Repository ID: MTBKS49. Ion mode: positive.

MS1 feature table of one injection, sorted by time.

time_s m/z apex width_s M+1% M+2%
1056 764.531 3.7e1 6 - -
1056 822.449 3.6e1 6 - -
1058 928.561 8.6e1 10 51 -
1059 606.284 9.2e1 14 - -
1059 335.256 5.1e1 11 - -
1059 569.417 3.4e1 4 - -
1060 102.092 8.9e1 8 - -
1061 848.503 6.8e1 18 - -
1061 105.956 4.5e1 6 - -
1062 429.372 1.4e2 6 - -
1063 430.375 7.7e1 4 26 -
1063 342.263 3.5e1 4 - -
1063 956.610 4.6e1 5 44 27
1065 236.964 3.5e1 8 - -
1065 234.966 3.7e1 3 - -
1067 684.211 6.5e1 4 - -
1069 595.469 1.2e2 3 - -
1069 111.521 1.2e2 5 - -
1069 863.524 1.1e2 3 - -
1069 485.236 1.1e2 3 - -
1069 395.732 1.0e2 3 - -
1069 304.888 1.0e2 4 - -
1069 113.017 6.1e1 3 - -
1069 394.832 5.3e1 3 - -
1069 549.711 1.5e2 2 87 -
1069 967.530 1.3e2 4 - -
1069 297.880 1.0e2 2 - -
1069 102.965 1.0e2 2 - -
1069 784.576 9.8e1 3 - -
1069 102.508 7.6e1 5 - -
1069 640.647 6.2e1 3 - -
1070 313.902 1.4e2 5 - -
1070 273.894 1.2e2 2 - -
1070 289.883 1.2e2 4 - -
1070 119.962 1.2e2 3 - -
1070 337.147 1.1e2 3 - -
1070 275.891 8.8e1 3 - -
1070 156.993 8.5e1 3 - -
1070 266.887 6.4e1 4 - -
1070 105.960 9.6e1 5 - -
1070 493.737 7.9e1 4 - -
1070 109.968 7.4e1 8 - -
1070 244.888 5.6e1 2 - -
1071 153.961 1.1e2 5 - -
1071 224.988 3.8e1 4 - -
1071 223.987 1.4e2 6 - -
1071 496.245 1.3e2 6 73 -
1071 155.971 1.0e2 9 - -
1071 110.979 9.7e1 6 - -
1071 146.981 9.7e1 6 - -
1071 239.897 4.8e1 4 - -
1071 108.516 3.9e1 7 - -
1072 149.990 1.1e2 8 - -
1072 124.961 1.0e2 8 - -
1072 158.004 6.3e1 9 - -
1072 165.986 3.6e1 8 - -
1072 195.993 8.3e1 8 23 -
1073 176.951 1.4e2 3 - -
1073 129.935 3.7e1 2 - -
1073 135.930 1.3e2 3 - -
1073 126.970 1.2e2 10 - -
1073 201.977 7.5e1 3 - -
1073 110.954 7.0e1 10 - -
1073 241.883 5.9e1 3 - -
1075 110.018 9.1e1 11 - -
1075 225.890 4.5e1 3 - -
1075 297.867 4.4e1 4 - -
1075 241.885 6.0e1 6 - -
1076 147.937 9.2e1 28 - -
1076 291.881 3.8e1 5 - -
1076 271.890 6.6e1 9 - -
1076 225.887 5.4e1 4 - -
1077 365.788 4.8e1 10 - -
1077 260.885 5.4e1 3 - -
1078 147.934 7.1e1 6 - -
1078 318.793 5.2e1 6 - -
1078 482.709 4.3e1 3 - -
1078 122.967 5.9e1 9 - -
1078 264.874 4.2e1 8 - -
1079 300.878 1.0e2 5 - -
1079 288.887 4.6e1 10 - -
1079 136.461 4.1e1 13 - -
1079 296.872 4.0e1 4 - -
1079 407.772 3.6e1 3 - -
1079 112.959 1.2e2 11 - -
1079 263.869 1.0e2 6 - -
1079 363.788 8.4e1 10 - -
1080 139.964 1.5e2 32 - -
1080 131.975 5.8e1 13 - -
1080 114.280 3.7e1 8 - -
1080 244.867 8.6e1 12 - -
1080 299.878 5.3e1 6 - -
1080 481.697 4.8e1 3 - -
1080 487.727 4.3e1 6 - -
1080 291.877 4.3e1 9 - -
1081 297.872 6.7e1 5 - -
1081 270.872 5.0e1 3 - -
1081 223.985 3.6e1 5 - -
1081 339.810 3.5e1 4 - -
1081 278.885 3.4e1 4 - -
1081 294.869 6.5e1 4 - -
1081 404.757 6.0e1 3 - -
1081 276.891 4.6e1 4 - -
1082 289.887 6.8e1 6 - -
1082 480.696 5.9e1 10 - -
1082 318.789 4.9e1 5 - -
1082 241.885 4.1e1 3 - -
1082 255.854 8.6e1 9 - -
1082 478.678 4.6e1 15 - -
1082 483.700 4.6e1 3 - -
1082 504.682 3.9e1 4 - -
1083 256.856 1.3e2 8 - -
1083 478.690 5.1e1 4 - -
1083 499.689 4.4e1 5 - -
1083 155.002 3.9e1 7 - -
1083 300.876 1.2e2 5 - -
1083 476.695 4.5e1 7 - -
1083 378.839 3.9e1 3 - -
1083 577.631 3.5e1 8 - -
1084 403.752 7.6e1 12 - -
1084 401.750 7.6e1 6 - -
1084 294.874 6.8e1 13 - -
1084 297.878 6.1e1 4 - -
1084 599.622 3.9e1 6 - -
1084 477.683 3.7e1 8 - -
1084 620.602 3.7e1 6 - -
1084 638.584 3.4e1 4 - -
1084 257.852 1.3e2 26 - -
1084 298.865 1.1e2 17 - -
1084 289.884 7.0e1 8 - -
1084 304.848 6.5e1 6 - -
1084 483.712 4.4e1 4 - -
1084 520.675 4.1e1 9 - -
1084 547.642 3.8e1 5 - -
1084 265.870 3.8e1 6 - -
1085 544.649 4.5e1 4 - -
1085 117.937 3.5e1 8 - -
1085 501.672 3.4e1 5 - -
1085 443.755 5.3e1 5 - -
1085 475.700 4.1e1 6 - -
1085 318.794 3.6e1 2 - -
1085 281.853 3.5e1 10 - -
1086 341.814 5.2e1 8 - -
1086 405.753 7.6e1 8 - -
1086 482.714 5.6e1 3 - -
1086 445.756 5.1e1 4 - -
1086 178.992 4.2e1 16 - -
1086 543.657 3.8e1 11 - -
1086 439.754 3.7e1 6 - -
1086 397.744 3.4e1 9 - -
1087 546.655 5.7e1 4 - -
1087 487.733 4.5e1 4 - -
1087 666.564 3.5e1 7 - -
1087 256.852 1.2e2 4 - -
1087 401.744 7.0e1 9 - -
1087 377.838 5.1e1 4 - -
1087 398.754 4.4e1 4 - -
1088 399.747 6.8e1 11 - -
1088 542.659 4.2e1 7 - -
1088 345.810 3.9e1 7 - -
1088 484.737 3.9e1 14 - -
1088 144.982 3.7e1 3 - -
1088 288.895 3.5e1 3 - -
1088 117.934 3.5e1 8 - -
1088 159.968 1.4e2 48 - -
1088 407.755 5.6e1 7 - -
1088 406.757 5.0e1 6 - -
1088 439.763 4.7e1 9 - -
1088 342.818 4.4e1 3 - -
1089 253.856 1.0e2 6 - -
1089 403.742 6.9e1 9 - -
1089 363.787 4.5e1 3 - -
1089 545.648 3.8e1 11 - -
1089 405.749 6.6e1 4 - -
1089 248.863 6.3e1 6 - -
1089 444.765 4.9e1 10 - -
1089 296.872 4.5e1 6 - -
1089 409.750 3.5e1 4 - -
1090 261.855 8.9e1 5 - -
1090 301.856 6.4e1 12 - -
1090 548.648 4.9e1 4 - -
1090 253.853 1.1e2 24 - -
1090 255.851 7.7e1 7 - -
1090 478.696 4.0e1 6 - -
1091 386.836 9.1e1 9 - -
1091 443.771 3.9e1 4 - -
1091 487.745 5.9e1 5 - -
1091 342.809 4.5e1 4 - -
1092 404.751 5.9e1 12 - -
1092 501.677 3.9e1 3 - -
1092 400.747 3.8e1 6 - -
1092 607.639 3.8e1 5 - -
1092 344.806 3.7e1 6 - -
1092 145.928 5.7e1 13 - -
1093 405.743 6.2e1 3 - -
1093 339.816 5.3e1 11 - -
1094 139.988 1.0e2 13 - -
1094 378.838 6.9e1 17 - -
1094 490.746 4.9e1 5 - -
1094 383.839 1.1e2 11 - -
